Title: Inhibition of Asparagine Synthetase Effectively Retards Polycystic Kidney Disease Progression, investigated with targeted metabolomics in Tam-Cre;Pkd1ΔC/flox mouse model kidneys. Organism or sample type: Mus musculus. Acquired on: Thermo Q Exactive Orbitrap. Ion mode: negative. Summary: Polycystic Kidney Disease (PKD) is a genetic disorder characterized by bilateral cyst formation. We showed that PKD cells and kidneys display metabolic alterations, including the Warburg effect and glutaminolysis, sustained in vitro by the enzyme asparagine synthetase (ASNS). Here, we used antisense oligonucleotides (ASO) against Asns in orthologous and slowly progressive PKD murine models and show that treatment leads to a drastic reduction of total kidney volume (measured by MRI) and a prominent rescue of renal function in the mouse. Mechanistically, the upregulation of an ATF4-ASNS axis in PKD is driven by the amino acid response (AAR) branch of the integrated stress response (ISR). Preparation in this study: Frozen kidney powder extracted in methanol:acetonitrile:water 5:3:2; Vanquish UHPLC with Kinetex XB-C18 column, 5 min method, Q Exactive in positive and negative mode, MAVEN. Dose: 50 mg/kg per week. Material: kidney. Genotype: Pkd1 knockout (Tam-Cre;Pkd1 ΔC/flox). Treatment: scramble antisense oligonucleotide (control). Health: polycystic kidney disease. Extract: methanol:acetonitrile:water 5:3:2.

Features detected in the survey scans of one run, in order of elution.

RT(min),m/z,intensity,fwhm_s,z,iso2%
3.40,528.273,6.6e4,9,-,-
3.40,279.127,6.4e4,6,-,-
3.40,741.527,6.4e4,15,-,-
3.40,133.992,6.1e4,18,-,-
3.40,227.041,6.0e4,18,-,-
3.40,806.498,5.8e4,2,-,-
3.41,141.017,2.7e5,32,-,-
3.41,285.083,1.6e5,27,-,-
3.41,119.035,5.7e4,9,-,-
3.41,821.647,5.9e4,10,-,-
3.42,171.066,8.1e4,6,-,-
3.43,443.242,2.0e5,11,-,-
3.43,569.329,1.4e5,25,-,-
3.43,618.485,7.4e4,4,-,-
3.43,352.206,6.4e4,4,-,-
3.43,300.102,5.9e4,7,-,-
3.43,189.040,5.7e4,11,-,-
3.43,275.054,6.9e5,27,1,52
3.43,429.213,5.1e5,2,-,-
3.43,587.339,5.0e5,12,1,35
3.43,419.151,3.9e5,11,1,33
3.43,677.550,3.9e5,14,-,-
3.43,653.459,2.1e5,29,-,-
3.43,611.384,1.8e5,14,-,-
3.43,679.546,1.6e5,9,-,-
3.43,367.215,1.5e5,26,-,-
3.43,536.406,1.1e5,5,-,-
3.43,655.456,1.0e5,5,1,-
3.43,97.328,9.1e4,3,-,-
3.43,596.348,8.9e4,14,-,-
3.43,168.989,8.0e4,7,-,-
3.43,571.326,7.9e4,8,-,-
3.43,821.566,7.3e4,7,-,-
3.43,731.436,7.2e4,8,-,-
3.43,783.519,6.1e4,9,-,-
3.43,806.497,6.1e4,2,-,-
3.43,309.174,6.1e4,14,-,-
3.43,313.079,6.0e4,4,-,-
3.43,271.082,6.0e4,2,-,-
3.43,137.987,5.8e4,2,-,-
3.43,135.971,5.6e4,12,-,-
3.44,535.413,1.8e5,22,-,-
3.44,792.533,1.6e5,9,-,-
3.44,478.294,9.9e4,6,-,-
3.44,107.923,6.4e4,11,-,-
3.44,467.287,2.8e5,8,-,-
3.44,136.863,1.3e5,4,-,-
3.44,677.449,6.2e4,8,-,-
3.44,780.519,5.6e4,7,-,-
3.44,185.046,5.6e4,8,-,-
3.46,83.025,6.0e5,2,-,-
3.46,116.926,4.6e5,6,-,-
3.46,392.317,7.5e4,3,-,-
3.46,423.384,6.7e4,4,-,-
3.47,366.217,9.2e4,5,-,-
3.47,367.270,7.9e4,5,-,-
3.47,295.264,5.9e4,2,-,-
3.48,369.301,2.6e5,3,1,-
3.48,159.939,6.6e5,1,-,-
3.49,161.914,2.0e5,31,-,-
3.51,203.082,4.0e5,14,1,-
3.51,97.328,8.0e4,4,-,-
3.51,822.563,6.8e4,2,-,-
3.51,266.151,6.0e4,5,-,-
3.51,783.500,5.6e4,8,-,-
3.51,80.917,5.8e5,7,-,-
3.51,116.926,5.1e5,3,-,-
3.51,276.054,7.8e4,15,-,-
3.52,185.118,5.7e4,8,-,-
3.53,201.113,6.3e4,26,-,-
3.53,97.328,7.2e4,5,-,-
3.54,223.118,7.6e4,8,-,-
3.55,80.917,5.2e5,2,-,-
3.55,389.292,1.9e5,15,-,-
3.55,344.175,1.3e5,13,-,-
3.55,287.994,6.1e4,9,-,-
3.55,325.311,5.9e4,5,-,-
3.55,136.863,9.0e4,2,-,-
3.56,88.004,2.9e5,8,-,-
3.56,389.296,1.1e5,4,-,-
3.56,740.521,7.9e4,2,-,-
3.56,791.543,5.7e4,2,-,-
3.57,80.917,5.0e5,2,-,-
3.57,96.009,5.8e4,4,-,-
3.58,132.868,3.7e5,5,-,-
3.58,165.019,2.5e5,33,1,-
3.59,572.463,1.1e5,3,1,-
3.59,202.970,5.5e4,17,-,-
3.60,459.351,5.5e4,2,-,-
3.60,99.926,3.3e5,14,-,-
3.60,594.510,1.2e5,6,1,-
3.60,106.041,3.2e5,2,-,-
3.60,570.466,2.3e5,7,1,-
3.60,214.859,1.2e5,10,-,-
3.60,740.522,7.9e4,4,-,-
3.60,863.565,6.2e4,10,-,-
3.61,367.358,2.0e5,6,1,-
3.61,367.270,8.2e4,3,-,-
3.61,134.897,7.5e4,5,-,-
3.61,653.428,6.9e4,5,-,-
3.61,741.528,6.7e4,4,-,-
3.62,80.917,5.5e5,16,-,-
3.62,99.926,3.8e5,1,-,-
3.62,158.935,8.1e4,4,-,-
3.62,158.943,6.4e4,4,-,-
3.62,261.985,5.8e4,6,-,-
3.63,112.015,7.6e4,4,-,-
3.63,70.816,7.4e4,1,-,-
3.63,276.058,5.7e4,4,-,-
3.63,389.286,5.5e4,4,-,-
3.63,201.958,3.3e5,2,-,-
3.63,159.942,2.4e5,10,-,-
3.63,342.173,1.5e5,9,-,-
3.63,155.866,9.3e4,2,-,-
3.64,83.025,6.1e5,1,-,-
3.64,87.009,4.3e5,5,-,-
3.64,513.365,1.1e5,7,-,-
3.64,78.919,4.7e5,8,-,-
3.64,757.657,3.7e5,5,1,-
3.64,652.425,9.6e4,5,-,-
3.64,441.263,6.8e4,8,-,-
3.64,397.254,6.5e4,6,-,-
3.64,319.241,5.2e5,4,1,30
3.64,591.321,1.2e5,5,-,-
3.64,130.957,6.9e4,6,-,-
3.65,112.986,6.7e5,1,-,-
3.65,523.349,1.8e5,4,1,-
3.65,641.591,6.5e4,3,-,-
3.65,567.536,5.7e5,2,1,7
3.65,99.926,5.3e5,2,-,-
3.65,589.469,4.1e5,5,-,-
3.65,329.270,2.5e5,4,1,-
3.65,345.282,9.5e4,4,-,-
3.65,383.190,7.8e4,2,-,-
3.65,80.975,6.9e4,10,-,-
3.65,447.378,5.9e4,4,-,-
3.66,347.094,1.1e5,5,-,-
3.66,68.174,9.8e4,4,-,-
3.66,112.986,6.6e5,6,-,-
3.66,100.926,8.5e4,5,-,-
3.66,740.516,8.2e4,4,1,-
3.67,590.472,1.9e5,5,-,-
3.67,900.506,7.3e4,6,-,-
3.67,592.323,5.4e4,4,-,-
3.67,87.009,5.1e5,2,-,-
3.67,345.168,7.5e4,11,-,-
3.67,669.298,7.4e4,6,-,-
3.68,367.269,9.4e4,11,-,-
3.68,273.075,7.7e4,9,-,-
3.68,99.926,5.1e5,5,-,-
3.68,160.937,3.8e5,10,-,-
3.68,217.854,2.7e5,11,-,-
3.68,218.852,7.9e4,6,-,-
3.68,223.118,7.8e4,3,-,-
3.68,169.051,6.8e4,5,-,-
3.68,111.009,6.2e4,4,-,-
3.69,156.945,6.1e5,11,-,-
3.69,401.141,8.8e4,10,-,-
3.69,561.401,8.3e4,5,-,-
3.69,213.150,6.0e4,2,-,-
3.69,367.271,1.1e5,3,-,-
3.69,285.098,5.5e4,2,-,-
3.69,309.280,6.5e5,4,1,-
3.70,132.923,7.4e4,9,-,-
3.70,136.863,1.5e5,1,-,-
3.71,87.009,5.8e5,2,-,-
3.71,342.178,3.4e5,14,-,-
3.71,465.307,8.3e4,6,-,-
3.71,417.322,8.0e4,6,-,-
3.71,639.576,5.4e4,3,-,-
3.72,112.955,1.8e5,8,-,-
3.72,367.215,1.5e5,4,-,-
3.72,147.959,1.2e5,39,-,-
3.72,585.529,8.4e4,5,-,-
3.72,461.349,7.9e4,3,-,-
3.72,97.328,7.9e4,5,-,-
3.72,397.254,7.2e4,4,-,-
3.72,677.449,6.7e4,5,-,-
3.73,87.009,6.6e5,2,-,-
3.73,83.025,5.4e5,1,-,-
3.73,100.934,4.4e5,7,-,-
3.73,701.594,2.8e5,4,-,-
3.73,429.213,1.6e5,6,-,-
3.73,371.138,1.5e5,4,-,-
3.73,287.114,1.1e5,6,-,-
3.73,248.582,1.1e5,3,-,-
3.73,171.048,1.1e5,5,-,-
3.73,297.120,9.7e4,4,-,-
3.73,80.975,7.8e4,2,-,-
3.73,115.921,7.4e4,11,-,-
3.73,71.014,7.0e4,5,-,-
3.73,561.438,6.9e4,5,-,-
3.73,247.119,6.6e4,4,-,-
3.73,78.919,5.4e5,5,-,-
3.73,101.024,2.1e5,4,-,-
3.73,389.326,1.9e5,5,-,-
3.73,222.125,1.8e5,8,-,-
3.73,217.072,1.8e5,3,-,-
3.73,533.352,1.6e5,6,-,-
3.73,257.103,1.5e5,4,-,-
